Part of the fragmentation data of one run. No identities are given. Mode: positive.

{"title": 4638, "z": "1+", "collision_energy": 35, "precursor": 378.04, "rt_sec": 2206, "peak_list": [[307.97,5],[309.12,21],[309.93,100],[310.89,13]]}

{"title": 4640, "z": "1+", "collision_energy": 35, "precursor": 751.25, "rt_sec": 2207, "peak_list": [[281.17,5],[289.21,4],[309.27,8],[321.19,9],[341.21,52],[345.24,6],[353.19,100],[355.26,44],[365.22,8],[371.01,40],[377.03,6],[383.22,9],[395.08,18],[397.28,4],[407.14,5],[413.07,6],[431.28,12],[449.14,7],[473.31,5],[485.21,8],[517.12,7],[534.93,5],[546.99,4],[553.24,10],[571.09,24],[589.03,44],[601.20,10],[619.15,16]]}

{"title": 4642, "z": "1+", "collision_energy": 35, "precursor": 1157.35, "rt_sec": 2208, "peak_list": [[505.22,21],[507.27,58],[543.02,51],[547.40,26],[549.06,22],[578.49,18],[581.49,31],[603.33,23],[717.41,25],[807.87,19],[819.31,18],[860.44,53],[863.22,18],[868.27,46],[886.52,23],[957.12,66],[976.29,20],[979.44,35],[981.68,23],[993.32,63],[997.48,60],[1044.98,37],[1104.61,71],[1105.29,43],[1125.17,50],[1126.14,26],[1137.45,42],[1138.34,100]]}

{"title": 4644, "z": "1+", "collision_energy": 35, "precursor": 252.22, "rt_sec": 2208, "peak_list": [[115.06,2],[117.02,2],[174.24,2],[175.23,5],[207.08,100],[208.23,10],[211.13,4]]}

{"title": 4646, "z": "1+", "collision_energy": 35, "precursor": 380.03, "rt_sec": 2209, "peak_list": [[309.93,22],[310.92,42],[311.89,100],[312.95,11]]}

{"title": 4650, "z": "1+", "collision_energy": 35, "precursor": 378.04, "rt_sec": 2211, "peak_list": [[307.97,4],[309.19,22],[310.01,100],[310.95,12]]}

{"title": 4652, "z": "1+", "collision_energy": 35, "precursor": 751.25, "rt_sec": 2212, "peak_list": [[281.34,6],[309.19,7],[321.27,14],[341.18,45],[353.18,100],[355.20,44],[365.18,13],[370.97,47],[377.24,7],[383.13,5],[395.18,15],[397.13,6],[413.05,8],[431.17,8],[443.20,5],[473.05,7],[485.12,6],[517.08,6],[535.13,6],[547.13,5],[553.01,10],[558.95,6],[571.25,17],[583.10,6],[588.99,50],[618.52,8],[619.14,11],[720.84,5]]}

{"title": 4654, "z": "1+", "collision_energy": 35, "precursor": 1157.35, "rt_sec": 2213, "peak_list": [[433.08,28],[577.16,29],[578.96,59],[745.33,38],[767.59,31],[775.31,24],[810.17,35],[813.56,39],[819.02,22],[829.95,24],[832.19,56],[835.31,68],[930.24,34],[967.48,25],[981.25,27],[992.17,36],[993.25,62],[995.04,83],[1008.87,27],[1011.80,43],[1111.39,26],[1114.50,34],[1120.22,26],[1122.20,25],[1123.34,36],[1138.16,64],[1139.22,100],[1140.08,35]]}

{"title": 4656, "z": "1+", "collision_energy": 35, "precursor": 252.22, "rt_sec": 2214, "peak_list": [[175.02,5],[195.15,2],[207.04,100],[207.99,9],[211.02,7],[234.15,3]]}

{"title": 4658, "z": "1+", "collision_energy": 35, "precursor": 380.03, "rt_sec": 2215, "peak_list": [[309.97,21],[310.96,38],[311.95,100],[313.00,9]]}

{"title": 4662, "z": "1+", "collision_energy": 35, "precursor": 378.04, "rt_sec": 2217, "peak_list": [[307.93,5],[309.17,24],[309.92,100],[310.93,12]]}

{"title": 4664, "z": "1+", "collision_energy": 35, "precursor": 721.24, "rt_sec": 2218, "peak_list": [[251.14,8],[263.22,3],[279.22,12],[291.20,20],[295.19,3],[308.11,3],[311.13,56],[323.17,100],[325.22,6],[335.35,3],[341.02,46],[365.20,3],[389.03,3],[419.04,3],[425.37,3],[443.22,5],[473.08,3],[543.16,4],[558.74,4],[581.18,2],[589.21,3],[673.77,3],[675.10,4],[677.23,4],[701.11,4],[702.15,4],[703.06,6],[704.26,3]]}

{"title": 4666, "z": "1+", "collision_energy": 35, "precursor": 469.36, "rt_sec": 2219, "peak_list": [[235.34,17],[306.23,14],[307.07,100],[308.21,12],[309.10,7],[311.18,8],[336.10,24],[337.28,8],[373.37,7],[379.26,8],[380.28,11],[410.12,8],[413.15,12],[421.98,13],[423.07,42],[424.18,28],[425.17,22],[427.52,12],[428.45,7],[432.96,48],[434.12,10],[437.10,10],[445.28,8],[450.21,42],[451.03,71],[452.16,19],[453.39,10],[458.62,9]]}

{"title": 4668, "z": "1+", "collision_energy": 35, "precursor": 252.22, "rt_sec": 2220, "peak_list": [[175.03,5],[195.22,2],[207.09,100],[208.05,9],[211.06,5],[234.98,2]]}

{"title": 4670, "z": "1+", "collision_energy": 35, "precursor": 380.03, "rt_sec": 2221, "peak_list": [[309.95,19],[310.94,40],[311.92,100],[312.94,11]]}

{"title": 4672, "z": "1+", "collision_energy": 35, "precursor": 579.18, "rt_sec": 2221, "peak_list": [[287.09,4],[432.96,100],[433.99,23]]}

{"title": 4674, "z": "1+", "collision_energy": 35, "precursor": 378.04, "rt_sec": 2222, "peak_list": [[307.99,6],[309.16,19],[309.94,100],[310.93,14]]}

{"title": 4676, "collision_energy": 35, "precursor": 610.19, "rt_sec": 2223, "peak_list": [[195.11,3],[317.21,4],[365.33,3],[368.20,3],[397.29,23],[398.29,6],[436.21,2],[448.19,23],[449.22,6],[462.97,100],[464.04,18],[577.29,6]]}

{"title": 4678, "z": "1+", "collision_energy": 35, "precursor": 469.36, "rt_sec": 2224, "peak_list": [[235.29,25],[297.10,4],[306.47,8],[307.11,100],[308.15,16],[309.15,5],[311.09,4],[379.20,5],[388.12,3],[390.92,4],[409.18,5],[422.26,4],[423.08,9],[424.32,4],[425.31,5],[427.07,6],[432.86,33],[434.04,4],[439.06,5],[445.92,5],[448.80,4],[450.06,16],[451.16,29],[452.15,8],[452.95,4],[458.15,4],[459.40,4],[460.57,3]]}

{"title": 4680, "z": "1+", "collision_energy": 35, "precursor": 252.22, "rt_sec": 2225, "peak_list": [[171.06,4],[171.74,2],[175.08,5],[195.04,2],[207.02,100],[208.14,11],[211.14,7],[232.83,2],[234.14,2],[235.09,3]]}

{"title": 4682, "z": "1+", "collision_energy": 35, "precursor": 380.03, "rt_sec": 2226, "peak_list": [[309.98,21],[310.97,42],[311.92,100],[313.02,13]]}

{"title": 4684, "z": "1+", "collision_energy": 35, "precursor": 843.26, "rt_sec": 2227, "peak_list": [[417.14,19],[583.49,19],[613.24,16],[631.10,19],[649.05,16],[665.25,53],[666.46,29],[680.38,24],[688.01,17],[689.18,47],[690.14,21],[703.52,15],[711.03,38],[711.77,31],[712.60,26],[768.41,40],[795.97,16],[797.10,40],[810.46,22],[811.34,16],[818.35,27],[819.40,20],[822.74,39],[823.89,76],[825.01,33],[826.06,31],[833.08,100],[834.13,37]]}

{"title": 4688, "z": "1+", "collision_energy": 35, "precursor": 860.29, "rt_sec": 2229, "peak_list": [[264.97,46],[269.09,3],[291.21,3],[315.18,13],[330.14,23],[331.24,3],[351.15,11],[352.06,3],[368.48,3],[369.16,20],[371.18,3],[383.15,28],[401.06,100],[402.03,7],[406.99,4],[418.72,36],[424.91,3],[442.00,6],[461.09,3],[509.03,3],[527.15,3],[613.06,6],[631.17,6],[649.15,6],[840.17,13],[841.05,8],[842.28,7],[843.33,3]]}

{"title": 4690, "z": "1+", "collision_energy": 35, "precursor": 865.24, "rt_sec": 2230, "peak_list": [[403.06,4],[645.23,30],[646.21,12],[689.22,100],[690.17,32],[821.17,38],[822.31,12]]}

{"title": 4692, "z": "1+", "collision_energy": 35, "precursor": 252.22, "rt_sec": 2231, "peak_list": [[173.04,3],[175.01,5],[195.14,2],[207.10,100],[208.08,11],[211.05,7]]}

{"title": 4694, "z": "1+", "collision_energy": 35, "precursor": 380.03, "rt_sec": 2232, "peak_list": [[309.97,25],[311.00,41],[311.97,100],[313.10,11]]}

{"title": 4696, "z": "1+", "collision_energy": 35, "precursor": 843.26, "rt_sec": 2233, "peak_list": [[417.25,24],[547.20,22],[583.51,27],[647.33,26],[648.33,21],[648.99,31],[665.19,69],[666.26,21],[684.13,25],[695.09,26],[709.23,56],[710.65,32],[711.48,38],[712.60,27],[767.46,37],[768.56,27],[797.27,67],[798.12,48],[809.17,32],[810.09,21],[811.17,36],[819.30,22],[820.13,35],[823.14,57],[824.24,76],[825.05,32],[833.06,100],[834.02,32]]}

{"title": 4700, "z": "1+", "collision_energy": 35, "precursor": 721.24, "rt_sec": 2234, "peak_list": [[251.19,3],[279.15,3],[291.18,8],[311.16,29],[323.16,44],[325.23,13],[327.21,4],[335.20,9],[341.16,7],[345.07,6],[347.13,8],[353.12,5],[365.11,9],[377.24,4],[389.22,4],[401.24,9],[419.18,8],[443.28,6],[455.20,3],[505.19,9],[523.05,18],[535.03,3],[541.07,27],[559.06,100],[571.11,4],[588.98,11],[601.07,4],[690.73,6]]}

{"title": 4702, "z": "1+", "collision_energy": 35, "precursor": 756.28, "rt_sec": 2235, "peak_list": [[291.27,3],[311.10,20],[323.13,22],[325.28,17],[335.23,3],[340.90,11],[345.07,3],[353.25,3],[367.05,2],[377.14,3],[401.21,3],[406.94,2],[443.16,3],[505.13,3],[523.02,17],[541.06,19],[559.03,100],[560.05,9],[565.15,2],[583.07,2],[588.91,40],[590.09,3],[601.23,2],[673.01,2],[690.95,6],[720.24,5],[720.87,97],[722.02,11]]}

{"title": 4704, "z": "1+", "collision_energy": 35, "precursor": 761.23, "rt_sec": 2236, "peak_list": [[385.10,2],[403.03,3],[675.25,10],[676.30,4],[699.17,5],[700.30,3],[713.38,5],[714.40,2],[717.23,100],[718.23,33],[731.18,4],[743.13,35],[744.18,12]]}

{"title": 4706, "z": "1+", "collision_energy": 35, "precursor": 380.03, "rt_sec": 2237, "peak_list": [[309.95,16],[311.00,44],[311.99,100],[312.98,13]]}

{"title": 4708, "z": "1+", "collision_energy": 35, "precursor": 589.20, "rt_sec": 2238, "peak_list": [[229.22,3],[279.26,3],[291.23,3],[308.89,2],[311.14,28],[323.17,31],[324.11,2],[325.08,8],[335.16,7],[340.89,4],[347.17,5],[353.09,3],[359.26,2],[365.15,3],[377.19,4],[401.19,8],[417.09,4],[419.39,3],[435.08,2],[505.21,8],[523.07,23],[541.10,23],[559.00,100],[560.00,5],[570.22,2]]}

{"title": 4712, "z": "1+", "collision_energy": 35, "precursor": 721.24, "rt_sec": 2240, "peak_list": [[279.21,3],[291.11,7],[311.11,30],[323.24,37],[325.13,11],[327.22,5],[333.33,3],[335.21,9],[340.96,7],[345.11,7],[347.15,6],[353.16,6],[365.28,6],[377.19,6],[389.14,4],[401.12,8],[419.16,6],[435.01,4],[443.23,6],[455.27,4],[505.14,8],[523.05,19],[535.16,4],[541.06,25],[558.95,100],[571.21,4],[588.98,9],[690.99,11]]}

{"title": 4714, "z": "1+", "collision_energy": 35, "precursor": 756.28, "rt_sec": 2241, "peak_list": [[279.23,3],[291.31,2],[311.13,18],[323.19,16],[324.16,2],[325.31,11],[335.23,3],[340.91,8],[345.03,3],[353.25,3],[365.09,3],[401.35,3],[443.02,3],[523.07,11],[524.02,3],[541.10,18],[542.07,2],[559.03,98],[560.13,12],[589.00,28],[590.04,4],[691.08,8],[720.91,100],[722.04,15]]}

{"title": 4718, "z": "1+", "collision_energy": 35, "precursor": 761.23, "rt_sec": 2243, "peak_list": [[359.31,2],[385.11,2],[403.12,3],[675.31,9],[676.36,3],[699.28,7],[700.36,3],[713.25,5],[717.18,100],[718.20,29],[724.05,2],[731.22,3],[743.18,47],[744.16,13]]}

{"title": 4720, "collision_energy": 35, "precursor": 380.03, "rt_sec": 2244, "peak_list": [[309.95,23],[310.97,40],[311.97,100],[312.96,11],[340.96,4]]}

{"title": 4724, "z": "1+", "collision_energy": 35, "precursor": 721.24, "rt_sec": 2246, "peak_list": [[291.11,8],[311.17,24],[315.10,3],[323.15,38],[325.14,14],[327.04,3],[335.21,11],[340.92,7],[345.14,4],[347.23,7],[353.06,5],[359.24,3],[365.18,9],[377.14,7],[383.00,3],[389.24,4],[401.29,9],[419.18,5],[443.18,7],[505.06,7],[523.10,19],[541.13,24],[558.96,100],[583.14,3],[589.02,10],[601.06,4],[672.96,3],[690.90,7]]}

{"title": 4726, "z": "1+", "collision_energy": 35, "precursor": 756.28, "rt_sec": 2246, "peak_list": [[279.11,3],[311.10,19],[323.12,20],[324.28,2],[325.21,12],[335.34,2],[340.94,9],[345.00,2],[353.14,3],[365.12,3],[377.34,2],[401.23,3],[419.09,2],[443.04,2],[523.06,14],[541.02,20],[559.02,87],[560.10,7],[583.06,3],[588.93,32],[590.05,2],[600.79,3],[691.06,5],[720.84,100],[721.99,10]]}

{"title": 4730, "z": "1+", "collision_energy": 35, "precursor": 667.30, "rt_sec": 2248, "peak_list": [[452.14,6],[478.04,4],[510.17,100],[511.22,29],[607.08,2],[617.07,2],[631.13,22],[632.21,8],[635.24,28],[636.22,11],[649.04,5],[650.18,3]]}

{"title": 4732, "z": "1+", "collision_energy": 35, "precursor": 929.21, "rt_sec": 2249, "peak_list": [[303.23,35],[500.91,24],[503.25,29],[589.21,28],[626.92,21],[681.19,32],[707.51,28],[750.64,36],[751.40,77],[752.26,52],[753.24,21],[765.22,80],[766.28,38],[777.07,34],[842.20,27],[855.78,37],[862.67,23],[866.07,40],[883.28,30],[884.38,70],[885.31,50],[892.10,21],[893.06,40],[897.15,38],[909.10,100],[910.02,23],[911.31,84],[912.21,57]]}

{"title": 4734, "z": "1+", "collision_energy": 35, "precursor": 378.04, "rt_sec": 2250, "peak_list": [[307.96,4],[309.13,18],[309.97,100],[310.96,11]]}

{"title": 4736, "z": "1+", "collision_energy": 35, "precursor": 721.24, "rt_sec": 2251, "peak_list": [[291.10,5],[311.23,27],[323.14,39],[325.25,13],[335.14,8],[341.04,6],[345.08,6],[347.23,7],[353.14,5],[365.16,7],[377.18,4],[383.17,4],[389.15,4],[401.10,8],[419.17,5],[443.25,6],[455.17,4],[505.02,7],[523.22,17],[541.14,23],[559.04,100],[571.19,4],[583.23,4],[589.02,8],[661.12,5],[690.36,3],[691.08,5],[703.08,4]]}

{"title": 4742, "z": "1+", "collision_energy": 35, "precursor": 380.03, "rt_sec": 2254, "peak_list": [[309.99,25],[310.98,37],[311.94,100],[313.01,11]]}

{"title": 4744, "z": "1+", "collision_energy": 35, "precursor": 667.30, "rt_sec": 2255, "peak_list": [[452.27,6],[478.13,4],[496.05,3],[510.20,100],[511.16,28],[599.14,2],[607.29,3],[617.16,4],[618.05,2],[631.17,21],[632.18,9],[635.19,50],[636.23,21],[649.23,5],[650.22,3]]}

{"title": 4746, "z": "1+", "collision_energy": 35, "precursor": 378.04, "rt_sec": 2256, "peak_list": [[307.97,4],[309.23,24],[310.00,100],[310.95,13]]}

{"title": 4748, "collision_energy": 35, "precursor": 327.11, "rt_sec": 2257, "peak_list": [[177.10,100],[269.30,2],[283.12,21],[309.21,3]]}

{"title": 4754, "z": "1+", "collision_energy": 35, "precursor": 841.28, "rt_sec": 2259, "peak_list": [[287.16,94],[432.98,100],[594.97,3],[634.90,4]]}

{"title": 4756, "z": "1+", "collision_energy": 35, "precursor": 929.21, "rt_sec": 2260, "peak_list": [[303.36,32],[502.16,22],[537.19,20],[571.48,18],[625.09,18],[707.05,40],[751.31,58],[752.39,25],[753.54,19],[754.99,22],[757.65,19],[763.03,35],[765.32,50],[766.14,51],[767.58,36],[822.30,37],[823.32,27],[860.32,27],[881.30,28],[882.81,100],[884.00,17],[891.44,27],[897.75,39],[909.09,80],[910.18,72],[911.39,38],[912.32,18],[916.92,18]]}

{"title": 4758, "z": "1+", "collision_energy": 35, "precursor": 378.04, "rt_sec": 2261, "peak_list": [[308.09,6],[309.10,21],[309.93,100],[311.00,13]]}

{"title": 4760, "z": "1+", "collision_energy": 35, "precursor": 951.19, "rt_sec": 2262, "peak_list": [[487.09,100],[716.94,7]]}

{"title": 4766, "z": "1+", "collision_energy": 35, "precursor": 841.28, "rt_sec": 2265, "peak_list": [[287.16,96],[432.98,100],[594.95,3]]}

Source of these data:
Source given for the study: Lotus japonicus
Instrument: LTQ-FT (Thermo Fisher Scientific)
Sample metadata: organism: Lotus japonicus; tissue: stem; ecotype: B-129
Data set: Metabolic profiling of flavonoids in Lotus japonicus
